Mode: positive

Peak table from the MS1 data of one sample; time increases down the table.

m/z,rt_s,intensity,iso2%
174.957,676,7.7e0,-
109.518,676,6.1e0,-
106.910,676,5.1e0,-
133.932,676,4.1e0,-
103.962,677,1.1e1,-
243.883,678,2.4e1,-
313.905,678,1.2e1,-
100.085,678,6.1e0,-
108.024,678,5.1e0,-
111.970,680,6.1e0,-
252.862,681,1.5e1,-
161.972,681,1.5e1,-
100.235,681,8.4e0,-
440.368,681,8.1e0,-
291.254,681,7.5e0,-
110.020,681,6.1e0,-
111.909,682,6.1e0,-
109.020,682,4.1e0,-
185.930,683,2.0e1,-
108.520,683,1.3e1,-
109.971,683,1.2e1,-
255.855,683,9.1e0,-
100.842,683,7.5e0,-
299.873,683,7.1e0,-
247.893,683,7.1e0,-
293.890,684,1.6e1,-
261.866,684,1.2e1,-
330.877,684,5.6e0,-
187.926,685,2.7e1,-
124.962,685,1.5e1,-
189.928,685,1.3e1,-
108.963,685,1.0e1,-
109.511,685,5.1e0,-
108.967,686,8.1e0,-
100.910,686,4.1e0,-
440.361,687,1.2e1,-
144.992,687,1.1e1,-
302.888,688,1.3e1,-
163.968,688,9.1e0,-
153.130,688,7.1e0,-
100.802,688,4.1e0,-
144.987,689,1.3e1,-
100.091,689,1.2e1,-
272.879,689,1.0e1,-
281.054,689,8.1e0,-
130.008,689,6.1e0,-
101.547,689,5.1e0,-
105.960,689,5.1e0,-
181.926,690,2.2e1,-
155.969,690,1.2e1,-
118.967,690,9.1e0,-
483.835,690,5.1e0,-
128.953,691,9.1e0,-
204.916,691,7.4e0,-
100.595,691,5.1e0,-
184.929,692,1.7e1,-
250.870,692,1.7e1,-
159.963,692,7.1e0,-
100.140,692,6.1e0,-
246.885,692,5.4e0,-
334.837,692,3.0e0,-
183.929,694,1.3e1,-
103.965,694,1.3e1,-
101.075,694,1.2e1,-
102.096,694,8.1e0,-
133.937,694,7.1e0,-
133.977,695,1.9e1,-
293.889,695,1.9e1,-
130.011,695,9.1e0,-
482.827,695,9.1e0,-
106.908,695,6.1e0,-
326.865,695,4.1e0,-
186.928,696,1.5e1,-
211.435,696,7.1e0,-
273.889,696,6.1e0,-
100.043,696,5.2e0,-
225.872,696,4.1e0,-
313.906,697,1.9e1,-
110.977,697,1.4e1,-
114.020,697,1.3e1,-
281.059,697,6.1e0,-
101.262,697,5.1e0,-
181.923,698,1.1e1,-
426.836,698,6.1e0,-
190.924,698,4.1e0,-
125.971,699,2.3e1,-
100.406,699,1.5e1,-
144.963,699,8.2e0,-
158.964,700,3.1e1,-
102.129,700,1.1e1,-
111.565,701,4.1e0,-
109.974,702,1.8e1,-
153.135,702,5.1e0,-
180.969,702,4.1e0,-
156.994,704,2.3e1,-
171.150,704,9.1e0,-
289.847,706,1.0e1,-
110.021,706,7.1e0,-
124.965,707,1.4e1,-
102.957,707,1.1e1,-
704.529,707,1.1e1,-
268.898,707,1.0e1,-
163.961,707,4.1e0,-
100.188,707,3.5e0,-
170.095,707,3.0e0,-
126.972,708,1.2e1,-
100.908,708,3.0e0,-
405.139,709,1.3e1,-
295.887,709,1.2e1,-
121.962,709,5.1e0,-
158.003,710,1.3e1,-
114.016,710,1.0e1,-
163.972,710,7.5e0,-
174.959,710,7.5e0,-
660.497,711,2.5e1,-
140.955,711,1.6e1,-
101.860,711,3.0e0,-
184.928,712,1.8e1,-
189.926,712,1.3e1,-
718.515,712,1.0e1,-
241.214,712,5.1e0,-
100.681,712,4.1e0,-
125.967,713,1.8e1,-
186.926,713,1.8e1,-
101.077,713,1.2e1,-
328.865,713,7.4e0,-
156.989,714,2.1e1,-
102.093,714,7.2e0,-
542.424,715,1.8e1,-
185.925,715,1.8e1,-
391.296,715,1.1e1,-
110.976,715,1.0e1,-
185.996,715,8.1e0,-
108.909,715,5.1e0,-
147.944,716,2.4e1,-
511.388,716,2.2e1,-
101.837,716,5.1e0,-
437.355,716,3.0e0,-
252.865,717,1.7e1,-
109.969,717,1.6e1,-
100.420,717,1.3e1,-
153.132,717,8.1e0,-
100.958,718,2.7e1,-
423.333,718,2.4e1,-
498.401,718,2.1e1,-
178.993,718,1.6e1,-
183.961,718,1.2e1,-
116.969,718,7.1e0,-
110.016,718,5.9e0,-
445.311,719,1.6e1,-
161.971,719,1.5e1,-
243.887,720,2.7e1,-
397.330,720,1.2e1,-
128.032,720,8.1e0,-
340.365,720,5.1e0,-
454.371,721,2.0e1,-
140.959,721,1.8e1,-
293.886,721,1.5e1,-
189.931,721,1.5e1,-
291.262,721,1.3e1,-
124.969,721,1.1e1,-
455.381,721,8.1e0,-
163.966,721,6.1e0,-
141.957,722,2.1e1,-
245.879,723,1.5e1,-
102.965,723,9.9e0,-
135.973,723,7.1e0,-
114.077,723,7.1e0,-
108.023,723,4.1e0,-
112.702,723,3.0e0,-
410.357,724,1.6e1,-
499.401,724,9.1e0,-
391.294,724,9.1e0,-
266.894,724,7.1e0,-
288.847,725,6.1e0,-
155.970,726,1.2e1,-
111.875,726,6.1e0,-
295.887,727,1.7e1,-
186.925,727,1.1e1,-
108.913,727,7.0e0,-
114.015,728,1.4e1,-
542.442,728,1.1e1,-
103.963,728,1.1e1,-
154.970,730,2.4e1,-
109.515,730,9.1e0,-
283.859,730,8.7e0,-
100.166,730,8.1e0,-
459.824,730,5.1e0,-
108.958,730,5.1e0,-
444.773,730,3.0e0,-
133.933,731,7.1e0,-
100.963,732,2.8e1,-
184.928,732,1.6e1,-
101.265,732,6.1e0,-
161.973,733,1.8e1,-
124.965,733,1.1e1,-
289.855,733,1.0e1,-
116.972,733,9.0e0,-
149.937,734,1.8e1,-
178.992,734,1.4e1,-
281.048,734,6.1e0,-
297.072,734,5.1e0,-
185.991,735,1.2e1,-
114.020,735,9.7e0,-
542.426,735,9.1e0,-
281.257,735,7.1e0,-
154.966,736,2.4e1,-
313.903,736,1.1e1,-
572.447,736,9.6e0,-
146.959,736,4.1e0,-
156.994,737,2.0e1,-
100.760,737,8.3e0,-
153.131,737,7.1e0,-
118.966,737,6.3e0,-
285.915,737,6.1e0,-
111.277,737,4.9e0,-
258.861,737,3.0e0,-
137.964,738,2.3e1,-
287.848,739,6.1e0,-
484.389,740,2.5e1,-
101.073,740,1.9e1,-
113.969,742,2.2e1,-
556.437,742,1.7e1,-
185.928,743,2.2e1,-
291.890,743,1.4e1,-
102.013,743,1.1e1,-
187.927,744,2.8e1,-
154.967,744,2.2e1,-
100.142,744,1.0e1,-
109.969,744,9.0e0,-
108.963,744,7.0e0,-
557.460,744,5.5e0,-
295.896,745,1.6e1,-
410.349,745,1.1e1,-
100.311,745,1.1e1,-
528.412,746,2.0e1,-
125.972,746,1.7e1,-
128.955,747,1.1e1,-
100.116,747,6.8e0,-
100.883,747,5.3e0,-
184.931,748,2.1e1,-
133.980,748,2.0e1,-
147.953,748,1.3e1,-
100.227,748,1.3e1,-
109.516,748,1.0e1,-
126.966,748,8.3e0,-
573.456,748,5.1e0,-
108.903,748,5.1e0,-
484.384,749,2.3e1,-
285.174,749,1.8e1,-
252.861,749,1.7e1,-
103.962,749,1.3e1,-
185.992,749,1.2e1,-
100.248,749,6.1e0,-
278.053,750,2.7e1,-
396.342,750,1.9e1,-
153.966,750,1.8e1,-
144.988,750,1.7e1,-
165.993,751,9.1e0,-
113.521,751,5.1e0,-
126.973,752,7.1e0,-
101.209,752,5.1e0,-
114.016,753,1.0e1,-
128.958,753,8.1e0,-
100.668,753,7.8e0,-
202.996,753,3.0e0,-
512.410,754,1.9e1,-
556.449,754,1.7e1,-
528.418,754,1.6e1,-
267.270,754,8.1e0,-
644.492,754,6.1e0,-
154.973,755,2.7e1,-
171.152,755,9.1e0,-
100.127,755,9.1e0,-
100.862,755,6.7e0,-
103.011,755,6.1e0,-
118.964,755,6.1e0,-
108.961,755,4.1e0,-
103.964,756,1.3e1,-
110.979,756,1.0e1,-
289.861,756,6.1e0,-
161.975,757,1.4e1,-
119.960,757,9.1e0,-
252.858,758,1.5e1,-
104.015,758,3.0e0,-
313.906,759,1.5e1,-
239.893,759,5.1e0,-
158.968,760,2.3e1,-
153.961,760,1.9e1,-
600.456,760,1.1e1,-
119.962,760,9.1e0,-
111.904,760,5.1e0,-
512.421,761,1.7e1,-
114.961,761,1.4e1,-
379.312,761,1.2e1,-
468.393,762,2.0e1,-
149.022,762,1.4e1,-
454.379,762,9.1e0,-
101.616,762,5.1e0,-
122.971,762,4.1e0,-
147.937,763,2.1e1,-
156.991,763,1.4e1,-
110.019,763,1.0e1,-
100.366,763,6.5e0,-
101.103,763,6.1e0,-
154.969,764,2.0e1,-
108.518,764,1.8e1,-
124.967,765,1.3e1,-
102.009,765,1.1e1,-
291.260,765,4.1e0,-
513.428,766,6.1e0,-
172.989,766,6.1e0,-
142.991,767,2.9e1,-
100.845,767,8.3e0,-
100.323,767,5.6e0,-
113.967,768,2.4e1,-
291.890,768,1.9e1,-
243.884,769,2.8e1,-
339.163,769,1.7e1,-
153.130,769,8.1e0,-
102.088,769,7.1e0,-
487.293,769,5.1e0,-
158.964,770,1.5e1,-
810.544,770,1.3e1,-
100.234,770,1.0e1,-
176.952,770,7.1e0,-
363.319,770,6.1e0,-
187.927,771,2.3e1,-
440.363,771,1.9e1,-
133.977,771,1.8e1,-
181.930,771,1.6e1,-
108.904,771,8.1e0,-
228.232,772,2.1e1,-
125.973,772,1.2e1,-
126.967,772,6.6e0,-
128.953,772,6.1e0,-
100.089,772,6.1e0,-
185.990,773,1.1e1,-
109.973,773,1.0e1,-
186.926,773,9.1e0,-
110.023,773,7.1e0,-
187.929,774,2.2e1,-
485.393,774,5.1e0,-
111.279,774,4.1e0,-
678.485,775,1.9e1,-
482.833,775,1.0e1,-
302.879,775,9.8e0,-
135.929,775,7.1e0,-
542.417,775,7.1e0,-
251.188,776,5.1e0,-
267.899,777,1.3e1,-
114.018,778,1.0e1,-
125.970,778,1.0e1,-
174.962,778,8.1e0,-
215.894,778,5.1e0,-
614.482,780,1.7e1,-
293.891,780,1.5e1,-
556.445,780,1.0e1,-
635.432,780,8.1e0,-
128.032,780,7.1e0,-
391.282,780,6.1e0,-
634.452,781,2.6e1,-
189.929,781,1.4e1,-
512.409,781,1.3e1,-
335.281,781,1.1e1,-
183.967,781,1.0e1,-
110.978,781,1.0e1,-
498.405,781,8.1e0,-
153.962,782,1.5e1,-
546.399,782,1.4e1,-
468.395,783,1.8e1,-
103.965,783,1.5e1,-
184.931,783,1.4e1,-
133.937,783,9.1e0,-
137.965,784,2.4e1,-
156.996,784,1.6e1,-
185.930,784,1.4e1,-
573.438,784,1.0e1,-
482.825,784,8.1e0,-
158.005,784,6.1e0,-
245.886,785,1.1e1,-
124.963,785,8.1e0,-
100.560,785,7.1e0,-
108.909,785,6.1e0,-
146.993,787,6.1e0,-
100.868,787,5.7e0,-
101.203,787,4.2e0,-
161.973,788,1.6e1,-
423.338,788,6.1e0,-
255.238,788,5.7e0,-
215.885,788,5.1e0,-
133.977,789,1.5e1,-
119.966,789,1.3e1,-
101.247,789,5.1e0,-
243.889,790,2.7e1,-
528.414,790,1.4e1,-
454.382,790,1.2e1,-
183.925,791,1.1e1,-
149.031,791,8.5e0,-
160.950,791,6.1e0,-
